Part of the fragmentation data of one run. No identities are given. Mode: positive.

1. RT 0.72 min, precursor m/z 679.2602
365.135 9999 / 337.103 4794 / 366.145 1404 / 338.115 1167
563.446 505 / 167.071 473 / 456.557 473 / 164.921 457
482.064 457 / 539.106 410

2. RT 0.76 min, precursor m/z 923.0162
923.017 9999 / 789.990 6460 / 677.977 4954 / 247.931 2709
321.926 2160 / 565.962 2068 / 545.952 1497 / 245.940 1180
790.995 1026 / 319.932 926

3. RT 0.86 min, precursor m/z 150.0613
105.035 9999 / 150.064 7822 / 106.042 2297 / 123.972 1676
128.023 1676 / 135.103 1366 / 138.949 1242 / 140.946 1242

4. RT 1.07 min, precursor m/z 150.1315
105.034 9999 / 135.104 1611 / 95.039 912 / 126.044 790
104.012 729 / 106.027 729 / 130.027 729 / 117.040 699

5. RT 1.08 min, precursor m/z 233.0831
215.022 9999 / 151.998 9272 / 209.223 6374 / 105.036 5939
197.013 5939 / 136.931 4493 / 218.030 3768 / 160.986 3622
170.913 3476 / 181.010 3333

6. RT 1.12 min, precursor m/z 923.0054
923.011 9999 / 789.990 5371 / 565.962 2824 / 677.974 2541
321.930 2408 / 247.930 1789 / 453.948 1599 / 433.942 978
250.914 650 / 319.928 628

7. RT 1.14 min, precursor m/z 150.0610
150.063 9999 / 105.033 9743 / 106.037 5067 / 90.011 4028
95.041 3896 / 122.093 3117 / 132.093 3117 / 84.957 2857
109.067 2727 / 99.004 2208

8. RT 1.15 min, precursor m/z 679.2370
365.134 9999 / 337.103 4809 / 366.138 1001 / 306.111 607
338.113 516 / 565.868 516 / 542.379 455 / 646.860 440
187.792 425 / 495.993 425

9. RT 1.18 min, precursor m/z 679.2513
365.135 9999 / 337.104 7778 / 366.141 1533 / 338.116 945
243.114 530 / 324.946 501 / 493.115 387 / 600.103 387
456.855 344 / 321.124 330

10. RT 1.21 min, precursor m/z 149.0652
105.035 9999 / 125.037 1512 / 77.038 1415 / 84.959 1220

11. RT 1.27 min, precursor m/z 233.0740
233.077 9999 / 215.020 2159 / 105.032 1579 / 198.045 960
115.053 700 / 200.065 600 / 228.924 580 / 166.045 520
197.011 520 / 163.080 480

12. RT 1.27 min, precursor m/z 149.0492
105.033 9999 / 134.018 1153 / 106.027 1079 / 105.007 967
135.107 929 / 134.100 818 / 77.039 632

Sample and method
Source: Homo sapiens
MS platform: maXis
Preparation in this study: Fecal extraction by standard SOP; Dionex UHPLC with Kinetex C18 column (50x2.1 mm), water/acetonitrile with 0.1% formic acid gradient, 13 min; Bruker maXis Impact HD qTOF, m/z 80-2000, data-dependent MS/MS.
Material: feces
Study: Danone fermentation study
